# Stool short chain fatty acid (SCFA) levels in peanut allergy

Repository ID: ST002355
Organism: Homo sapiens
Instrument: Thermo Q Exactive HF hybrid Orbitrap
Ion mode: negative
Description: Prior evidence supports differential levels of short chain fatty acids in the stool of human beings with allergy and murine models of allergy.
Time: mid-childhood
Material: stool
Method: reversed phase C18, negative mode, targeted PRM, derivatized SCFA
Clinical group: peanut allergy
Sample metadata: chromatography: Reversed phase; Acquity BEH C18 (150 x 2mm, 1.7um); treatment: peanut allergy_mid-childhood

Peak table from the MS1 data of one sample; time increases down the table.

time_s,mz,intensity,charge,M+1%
500,237.8971,6.4e3,-,-
500,248.0673,9.6e3,-,-
500,162.0186,8.9e3,-,-
500,201.0760,9.0e3,-,-
500,369.8606,6.6e3,-,-
500,241.8916,2.5e4,-,-
500,226.9174,1.9e4,-,-
500,275.9058,7.0e3,-,-
501,312.8847,6.3e3,-,-
501,257.1391,1.9e4,-,-
501,343.8667,1.4e4,-,-
501,369.1374,7.8e3,-,-
501,393.8934,7.4e3,-,-
501,335.8907,1.7e4,-,-
501,207.0656,1.5e4,-,-
501,291.8834,1.2e4,-,-
501,350.9233,7.8e3,-,-
502,399.9195,8.7e3,-,-
502,243.9557,7.9e3,-,-
502,356.1617,8.6e3,-,-
502,385.9387,8.2e3,-,-
502,169.0496,6.5e3,-,-
502,265.8896,2.1e4,-,-
502,365.8885,1.1e4,-,-
502,229.0712,8.1e3,-,-
502,274.9600,7.5e3,-,-
502,479.1330,7.3e3,-,-
502,324.0602,6.8e3,-,-
502,267.8865,6.5e3,-,-
503,425.1251,1.6e4,-,-
503,261.0588,1.5e4,-,-
503,160.9143,1.2e4,-,-
503,186.9383,7.6e3,-,-
503,385.1326,7.4e3,-,-
503,165.9296,7.0e3,-,-
503,168.9479,6.9e3,-,-
503,354.1712,6.5e3,-,-
503,197.8071,6.3e3,-,-
503,217.8649,3.1e4,-,-
503,379.1930,2.7e4,-,-
503,429.8592,1.3e4,-,-
503,165.8933,1.3e4,-,-
503,273.9181,1.1e4,-,-
503,180.9289,1.0e4,-,-
503,458.1429,9.7e3,-,-
503,202.9602,8.9e3,-,-
503,239.9346,7.7e3,-,-
503,384.1850,7.2e3,-,-
503,412.1491,7.1e3,-,-
503,175.0602,7.0e3,-,-
503,313.8803,6.9e3,-,-
503,247.8897,6.4e3,-,-
503,197.9223,6.3e3,-,-
503,341.1061,1.9e4,-,-
503,325.1112,1.6e4,-,-
503,307.8901,9.7e3,-,-
503,319.8888,7.2e3,-,-
503,310.8618,6.9e3,-,-
503,231.0869,6.4e3,-,-
503,280.9380,6.3e3,-,-
503,352.1741,2.1e4,-,-
503,265.8506,1.9e4,-,-
503,315.1911,1.5e4,-,-
503,292.9086,1.1e4,-,-
503,235.8613,8.5e3,-,-
503,198.9219,6.4e3,-,-
504,259.1548,1.9e4,-,-
504,247.9232,1.5e4,-,-
504,174.0011,7.4e3,-,-
504,337.8888,6.4e3,-,-
504,209.8331,1.7e4,-,-
504,368.1652,6.8e3,-,-
504,385.9756,1.4e4,-,-
505,243.1597,1.0e4,-,-
505,409.1300,8.9e3,-,-
505,309.8698,8.0e3,-,-
505,283.0855,7.8e3,-,-
505,398.8863,6.7e3,-,-
505,294.8848,1.4e4,-,-
505,343.1387,7.5e3,-,-
506,309.8793,1.5e4,-,-
506,391.1760,8.8e3,-,-
506,480.1117,2.5e4,-,-
506,322.1597,7.7e3,-,-
506,455.0899,1.3e4,-,-
506,418.1132,8.3e3,-,-
506,327.9735,7.4e3,-,-
507,353.1425,2.4e4,-,-
507,174.9138,1.8e4,-,-
507,241.8820,1.4e4,-,-
507,345.9014,9.6e3,-,-
507,265.9103,9.0e3,-,-
507,271.1549,8.7e3,-,-
507,156.9146,7.4e3,-,-
507,424.9112,6.8e3,-,-
507,464.8782,6.8e3,-,-
507,155.8729,6.5e3,-,-
507,238.0464,1.6e4,-,-
507,339.9082,9.0e3,-,-
507,153.8674,6.5e3,-,-
507,345.1541,1.6e4,-,-
507,288.9531,1.2e4,-,-
507,388.1703,1.0e4,-,-
507,479.1330,1.0e4,-,-
508,345.1703,9.3e3,-,-
508,401.1168,6.4e3,-,-
508,306.0729,1.9e4,-,-
508,450.1668,1.5e4,-,-
508,190.9464,1.1e4,-,-
508,295.8814,7.6e3,-,-
508,198.0785,7.2e3,-,-
508,200.1284,6.7e3,-,-
508,363.0945,1.3e4,-,-
508,261.8920,1.1e4,-,-
508,271.1186,7.1e3,-,-
509,300.0986,2.2e4,-,-
509,346.1041,1.7e4,-,-
509,299.1320,9.4e3,-,-
509,237.9556,6.3e3,-,-
509,295.0796,6.4e3,-,-
509,336.0756,7.2e3,-,-
509,165.9296,6.5e3,-,-
510,162.0186,8.2e3,-,-
510,365.8885,8.0e3,-,-
510,310.8618,6.9e3,-,-
510,225.9150,6.6e3,-,-
510,349.9371,2.4e4,-,-
510,174.9962,1.7e4,-,-
510,324.8820,1.3e4,-,-
510,242.8746,1.2e4,-,-
510,235.9901,8.9e3,-,-
510,266.9942,6.4e3,-,-
510,307.1409,1.7e4,-,-
510,310.1600,1.0e4,-,-
510,351.9007,7.0e3,-,-
510,423.1458,6.8e3,-,-
511,249.9045,1.4e4,-,-
511,209.9347,9.2e3,-,-
511,411.8544,7.2e3,-,-
512,259.1184,8.0e3,-,-
512,174.9139,1.3e4,-,-
513,433.8705,1.8e4,-,-
513,252.1147,8.8e3,-,-
513,236.9787,7.9e3,-,-
513,151.0389,6.7e3,-,-
513,315.8773,6.5e3,-,-
513,373.1688,6.3e3,-,-
513,234.1576,6.5e3,-,-
513,255.1235,2.2e4,-,-
513,224.9208,1.4e4,-,-
513,187.9409,7.4e3,-,-
513,280.9378,6.9e3,-,-
513,344.1252,6.5e3,-,-
513,187.0603,6.4e3,-,-
513,160.8916,6.3e3,-,-
514,292.8702,1.2e4,-,-
514,297.1163,2.4e4,-,-
514,331.1548,1.4e4,-,-
514,298.1199,8.2e3,-,-
514,367.1759,6.3e3,-,-
514,321.1915,6.3e3,-,-
514,299.0955,1.3e4,-,-
515,180.9294,9.6e3,-,-
515,365.8886,8.8e3,-,-
515,174.9144,1.5e4,-,-
515,169.8327,8.1e3,-,-
515,197.0811,7.0e3,-,-
515,170.8322,7.5e3,-,-
515,463.1219,8.5e3,-,-
515,263.8891,6.9e3,-,-
515,169.0496,6.4e3,-,-
516,355.1946,1.4e4,-,-
516,166.0135,6.6e3,-,-
516,356.9406,6.4e3,-,-
516,254.9053,7.6e3,-,-
516,297.0799,7.9e3,-,-
516,168.9479,7.1e3,-,-
516,233.9464,6.9e3,-,-
517,201.0760,8.3e3,-,-
517,290.0393,7.1e3,-,-
518,371.1168,1.1e4,-,-
518,316.8870,8.8e3,-,-
518,174.9138,1.6e4,-,-
518,330.8988,1.6e4,-,-
518,180.9290,1.0e4,-,-
518,164.0455,7.4e3,-,-
518,447.2210,1.9e4,-,-
518,286.9695,8.0e3,-,-
518,259.9090,6.4e3,-,-
519,487.0022,1.6e4,-,-
519,301.9180,1.4e4,-,-
519,170.9844,8.6e3,-,-
519,485.0045,1.8e4,-,-
519,485.0825,1.4e4,-,-
519,346.1364,1.1e4,-,-
519,234.0516,8.5e3,-,-
520,445.0643,3.1e4,-,-
520,373.1554,1.6e4,-,-
520,485.9940,1.5e4,-,-
520,447.0614,1.5e4,-,-
520,472.0832,1.1e4,-,-
520,237.9556,8.1e3,-,-
520,369.1374,7.6e3,-,-
520,198.0785,7.0e3,-,-
520,181.0708,6.7e3,-,-
520,378.1472,6.4e3,-,-
520,491.0697,1.7e4,-,-
520,483.9963,1.7e4,-,-
520,390.1135,7.7e3,-,-
520,485.0728,8.6e3,-,-
520,203.0555,7.2e3,-,-
520,452.1067,7.1e3,-,-
520,274.9601,6.5e3,-,-
520,178.8144,9.6e3,-,-
521,347.0721,2.4e4,-,-
521,299.1486,2.2e4,-,-
521,219.9226,8.6e3,-,-
521,176.8163,8.0e3,-,-
521,299.1320,7.3e3,-,-
521,239.9346,7.2e3,-,-
521,427.1105,7.1e3,-,-
521,187.0603,7.0e3,-,-
521,325.8618,9.4e3,-,-
521,162.8380,6.6e3,-,-
521,414.1563,8.6e3,-,-
521,212.0194,7.0e3,-,-
521,243.1597,6.4e3,-,-
522,266.9943,6.4e3,-,-
522,247.0739,1.7e4,-,-
522,269.0560,1.5e4,-,-
522,280.0881,1.1e4,-,-
522,341.0552,1.0e4,-,-
522,241.1319,7.6e3,-,-
522,167.1067,1.9e4,-,-
522,283.1007,1.1e4,-,-
522,373.1688,6.9e3,-,-
523,371.1895,6.9e3,-,-
523,237.8971,6.3e3,-,-
523,447.1433,6.3e3,-,-
523,430.9280,7.4e3,-,-
523,160.8409,7.2e3,-,-
523,272.8986,1.0e4,-,-
523,197.9223,7.2e3,-,-
523,245.1026,6.4e3,-,-
523,153.8674,6.3e3,-,-
523,366.1435,9.5e3,-,-
523,185.0422,6.3e3,-,-
524,198.0924,1.6e4,-,-
524,403.8781,7.5e3,-,-
524,201.0761,7.1e3,-,-
524,366.9304,6.7e3,-,-
525,174.9140,1.6e4,-,-
525,269.1392,1.0e4,-,-
525,233.9464,6.5e3,-,-
525,169.8327,6.5e3,-,-
525,373.1500,1.9e4,-,-
525,409.1300,1.1e4,-,-
525,361.2019,8.3e3,-,-
525,247.8897,6.8e3,-,-
525,227.0531,6.6e3,-,-
525,386.1184,2.1e4,-,-
525,244.9850,7.7e3,-,-
525,437.8481,7.4e3,-,-
525,170.8322,6.5e3,-,-
525,337.0435,6.3e3,-,-
526,219.9494,1.0e4,-,-
526,366.8745,8.1e3,-,-
526,280.0935,7.1e3,-,-
526,212.9102,7.0e3,-,-
526,173.1174,6.9e3,-,-
526,167.8356,9.1e3,-,-
526,239.1284,8.4e3,-,-
526,314.9237,8.4e3,-,-
526,299.1594,7.2e3,-,-
526,258.1061,7.1e3,-,-
526,275.9059,6.9e3,-,-
526,383.0996,6.8e3,-,-
526,174.9968,1.5e4,-,-
526,237.9556,6.4e3,-,-
527,425.1615,1.8e4,-,-
527,464.8782,7.4e3,-,-
527,358.1773,2.9e4,-,-
527,213.1125,1.1e4,-,-
527,247.8897,7.9e3,-,-
527,198.0785,7.2e3,-,-
528,293.8846,1.8e4,-,-
528,369.1374,9.3e3,-,-
528,225.9151,6.4e3,-,-
528,351.1923,1.7e4,-,-
528,200.1284,6.8e3,-,-
529,305.1868,9.3e3,-,-
529,167.9738,9.3e3,-,-
529,174.0011,7.3e3,-,-
529,267.8725,1.3e4,-,-
529,271.1549,1.0e4,-,-
529,233.9660,7.8e3,-,-
529,387.8758,6.3e3,-,-
530,345.1704,9.6e3,-,-
530,162.0186,8.1e3,-,-
530,250.8871,1.6e4,-,-
530,477.1896,7.6e3,-,-
530,203.0555,6.7e3,-,-
530,349.1089,1.3e4,-,-
531,227.1283,1.4e4,-,-
531,307.1186,9.2e3,-,-
531,353.1426,2.0e4,-,-
531,362.8744,1.1e4,-,-
531,180.9290,9.6e3,-,-
531,365.8885,9.5e3,-,-
531,273.1342,8.7e3,-,-
531,344.1252,1.1e4,-,-
531,416.2289,8.3e3,-,-
531,371.1895,8.0e3,-,-
531,295.0796,7.6e3,-,-
531,472.1582,2.9e4,1,24
531,257.1391,2.2e4,-,-
531,305.9173,9.5e3,-,-
531,411.8933,8.3e3,-,-
531,369.9464,8.1e3,-,-
531,286.9695,7.7e3,-,-
532,425.1251,1.5e4,-,-
532,267.8866,7.1e3,-,-
532,201.0760,6.6e3,-,-
532,355.1115,9.1e3,-,-
532,385.1325,7.5e3,-,-
533,280.9379,6.4e3,-,-
534,168.9479,6.4e3,-,-
534,309.8562,6.4e3,-,-
534,322.1405,2.2e4,-,-
534,235.8611,8.6e3,-,-
534,174.9977,7.7e3,-,-
534,411.8933,7.0e3,-,-
534,183.0265,6.6e3,-,-
535,315.1438,1.3e4,-,-
535,339.9082,9.2e3,-,-
535,292.9865,8.1e3,-,-
535,320.9033,9.9e3,-,-
535,215.9258,7.4e3,-,-
535,185.0422,6.3e3,-,-
536,244.9850,6.3e3,-,-
536,234.1575,6.3e3,-,-
536,242.8746,1.3e4,-,-
536,285.1341,7.3e3,-,-
536,283.0854,7.2e3,-,-
536,198.9218,6.3e3,-,-
537,313.1113,2.8e4,-,-
537,469.1086,2.8e4,-,-
537,324.1722,1.9e4,-,-
537,257.1755,8.7e3,-,-
537,168.9192,8.3e3,-,-
537,235.9897,7.6e3,-,-
537,314.1684,7.6e3,-,-
537,402.1182,9.7e3,-,-
537,377.2178,7.0e3,-,-
537,361.2018,9.8e3,-,-
538,299.9187,2.2e4,-,-
538,159.1015,2.0e4,-,-
538,371.1167,1.6e4,-,-
538,174.9958,1.7e4,-,-
538,305.0980,1.5e4,-,-
538,372.1565,2.3e4,-,-
538,218.9697,8.0e3,-,-
539,302.0910,3.0e4,-,-
539,267.1115,7.3e3,-,-
539,304.0880,1.2e4,-,-
539,402.0892,1.1e4,-,-
539,180.9285,9.8e3,-,-
539,238.1136,9.0e3,-,-
539,268.8682,8.5e3,-,-
539,173.1174,8.2e3,-,-
539,196.9211,8.0e3,-,-
539,363.0052,1.3e4,-,-
539,365.0026,9.7e3,-,-
539,265.0303,8.5e3,-,-
540,344.1440,1.1e4,-,-
540,385.8795,9.8e3,-,-
540,398.8862,7.4e3,-,-
540,287.1498,6.3e3,-,-
540,259.1548,1.2e4,-,-
540,200.1284,6.7e3,-,-
540,174.9136,1.7e4,-,-
540,365.8885,9.1e3,-,-
540,273.1705,7.7e3,-,-
540,271.1549,6.6e3,-,-
540,373.9047,6.3e3,-,-
540,215.0091,1.9e4,-,-
540,339.1631,1.9e4,-,-
540,180.0293,1.3e4,-,-
540,274.9600,7.2e3,-,-
540,373.1323,7.0e3,-,-
540,216.8981,6.4e3,-,-
540,153.8674,6.3e3,-,-
541,386.8620,8.4e3,-,-
541,162.0186,6.9e3,-,-
541,160.8409,6.7e3,-,-
541,155.8730,6.5e3,-,-
541,268.0759,8.9e3,-,-
541,154.9950,7.0e3,-,-
541,297.0799,6.5e3,-,-
541,266.9942,7.2e3,-,-
